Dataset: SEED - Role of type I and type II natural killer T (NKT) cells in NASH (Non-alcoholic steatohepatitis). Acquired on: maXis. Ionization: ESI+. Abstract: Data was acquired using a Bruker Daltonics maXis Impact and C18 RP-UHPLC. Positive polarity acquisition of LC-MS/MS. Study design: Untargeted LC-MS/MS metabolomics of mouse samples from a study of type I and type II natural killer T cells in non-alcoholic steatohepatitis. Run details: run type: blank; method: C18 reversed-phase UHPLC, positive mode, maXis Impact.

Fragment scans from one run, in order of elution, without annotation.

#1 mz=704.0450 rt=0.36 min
602.027 7
644.011 100
645.014 18

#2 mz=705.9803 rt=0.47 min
602.028 16
644.010 100
645.015 13
685.968 4
705.977 20

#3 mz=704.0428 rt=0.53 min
602.021 14
643.936 4
644.012 100
645.015 8
685.976 5

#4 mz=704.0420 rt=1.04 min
602.021 12
644.010 100
645.019 18
685.982 6

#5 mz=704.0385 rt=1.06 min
602.023 7
644.011 100
645.013 18

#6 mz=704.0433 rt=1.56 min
602.025 14
644.011 100
645.015 14
685.974 4

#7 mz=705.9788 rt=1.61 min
602.023 13
622.028 4
644.012 100
645.015 14
685.970 4
705.978 24

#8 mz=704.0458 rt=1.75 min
602.020 12
644.011 100
645.018 16
646.012 4

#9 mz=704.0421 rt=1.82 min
602.017 8
644.011 100
645.010 17

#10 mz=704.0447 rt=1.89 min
602.014 12
644.013 100
645.014 14

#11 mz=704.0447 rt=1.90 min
84.963 4
602.024 8
644.012 100
645.018 14
685.975 5

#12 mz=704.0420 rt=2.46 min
602.015 12
644.010 100
645.011 14

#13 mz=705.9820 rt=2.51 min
602.023 21
644.013 100
645.008 16
646.015 4
705.980 28

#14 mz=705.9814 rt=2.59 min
602.026 12
644.012 100
645.014 14
705.982 22

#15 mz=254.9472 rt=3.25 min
158.925 6
198.931 16
199.925 4
216.939 18
234.951 100
235.953 9
236.950 9
252.955 22

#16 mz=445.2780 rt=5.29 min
360.858 6
368.879 6
445.278 100

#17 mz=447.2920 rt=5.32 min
262.916 6
445.278 60
447.293 100

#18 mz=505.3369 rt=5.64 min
329.888 5
503.319 97
505.334 100

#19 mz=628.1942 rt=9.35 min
73.049 11
223.063 53
224.064 13
225.045 20
281.051 11
285.010 31
299.062 47
300.063 13
355.070 100
356.071 30
357.066 17
359.028 23
371.102 23
429.090 11

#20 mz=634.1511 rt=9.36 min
73.050 12
224.064 12
225.042 12
226.951 15
227.042 13
285.011 13
287.006 22
301.057 13
302.059 11
356.068 19
357.068 33
358.067 19
362.030 14
634.150 100

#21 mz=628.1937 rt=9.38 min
73.048 13
223.063 62
224.062 14
225.043 28
281.049 16
285.008 38
286.008 11
299.061 58
300.064 17
355.070 100
356.069 35
357.066 17
359.030 27
371.100 15

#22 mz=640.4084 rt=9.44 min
87.044 16
283.268 6
460.821 5
617.397 7
617.915 4
640.412 100

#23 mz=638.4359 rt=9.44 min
87.044 51
390.854 33
460.811 40
617.402 48
617.900 34
635.151 100

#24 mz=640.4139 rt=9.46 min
87.044 16
460.811 6
640.413 100

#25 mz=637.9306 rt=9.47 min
87.044 59
226.950 31
617.404 50
635.142 100
636.148 36

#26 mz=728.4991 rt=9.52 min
727.461 5
728.498 100
728.999 75

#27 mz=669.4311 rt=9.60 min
87.044 12
261.169 3
646.427 5
647.431 3
669.434 100

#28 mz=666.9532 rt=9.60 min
87.045 100
203.128 29
226.953 16
646.429 31

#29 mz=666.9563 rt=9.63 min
87.044 100
203.125 20
646.440 28
646.930 26

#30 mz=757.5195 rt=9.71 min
115.074 6
117.090 8
175.132 5
186.121 5
621.409 5
757.520 100

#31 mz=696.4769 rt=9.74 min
87.045 100
203.128 24
675.450 36

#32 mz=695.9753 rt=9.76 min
87.045 100
203.126 24
261.165 13
675.451 33
675.947 15
692.455 17

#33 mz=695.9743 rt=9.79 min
87.044 100
145.089 18
203.131 18
261.170 19
675.437 18
675.955 51

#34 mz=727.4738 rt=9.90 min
87.045 14
200.122 3
704.474 5
705.468 3
727.473 100

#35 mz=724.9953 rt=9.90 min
87.045 100
88.050 22
145.086 18
200.123 27
203.124 26

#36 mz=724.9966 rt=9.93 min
87.044 100
145.084 29
203.131 28
704.475 19
704.978 24

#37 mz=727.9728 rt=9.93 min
87.045 30
261.165 4
417.244 4
704.469 6
727.977 100

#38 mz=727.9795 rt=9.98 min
87.045 27
203.126 8
475.281 4
704.469 6
704.992 4
727.976 100

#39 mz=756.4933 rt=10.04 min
87.045 16
203.126 7
756.494 100

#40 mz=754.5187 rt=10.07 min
87.045 100
145.086 12
203.127 30
261.169 13
733.500 27

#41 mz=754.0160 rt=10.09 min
87.046 100
117.090 21
203.126 39
261.165 16
319.213 17
475.288 13
733.489 13

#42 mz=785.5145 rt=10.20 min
87.046 16
117.093 7
261.171 5
782.871 9
783.186 13
783.533 17
783.876 35
785.516 100

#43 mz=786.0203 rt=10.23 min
87.044 14
200.122 6
203.129 4
229.140 6
258.165 3
261.167 4
341.192 3
763.012 3
783.194 6
783.539 16
783.876 14
784.199 12
786.018 100

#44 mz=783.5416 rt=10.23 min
87.045 100
117.091 21
145.085 22
175.132 22
200.114 15
203.127 34
261.173 24
417.250 13
765.493 12
783.542 54

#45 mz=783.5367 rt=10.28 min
87.045 91
117.092 28
145.085 17
200.122 33
203.129 25
261.167 12
319.214 13
417.247 13
781.188 100
783.541 41

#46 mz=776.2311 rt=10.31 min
223.063 43
281.050 13
285.006 19
297.080 18
299.065 40
300.060 10
355.068 100
356.068 35
357.063 15
359.028 30
360.027 19
371.100 38
372.103 16
429.086 20

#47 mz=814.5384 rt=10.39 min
81.033 3
87.045 12
145.086 5
200.125 6
203.126 6
261.165 3
572.363 3
814.537 100

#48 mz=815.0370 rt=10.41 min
87.045 29
200.117 3
203.128 12
261.165 3
792.027 4
815.037 100

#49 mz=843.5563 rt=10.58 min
87.044 15
203.126 3
226.954 2
229.143 3
261.170 3
841.077 3
841.237 4
841.581 4
843.558 100

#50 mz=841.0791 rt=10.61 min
87.044 100
107.970 30
203.130 30
261.169 25
417.244 21
591.370 22
784.200 25
841.067 54

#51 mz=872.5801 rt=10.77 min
87.045 17
145.085 6
200.122 6
203.128 8
226.953 6
870.100 6
872.578 100

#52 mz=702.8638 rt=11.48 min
90.978 11
158.964 28
226.951 100
227.953 5
294.938 9
362.931 11
430.913 7
699.461 7

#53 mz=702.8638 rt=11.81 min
90.975 7
158.965 30
162.995 4
226.951 100
227.954 5
294.939 7
298.972 6
362.925 10
430.917 4
699.462 5
701.129 5

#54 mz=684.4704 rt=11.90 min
87.045 56
158.964 42
226.953 100

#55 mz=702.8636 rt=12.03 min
90.977 8
158.964 37
175.034 4
226.951 100
294.942 9
362.928 14
430.913 5
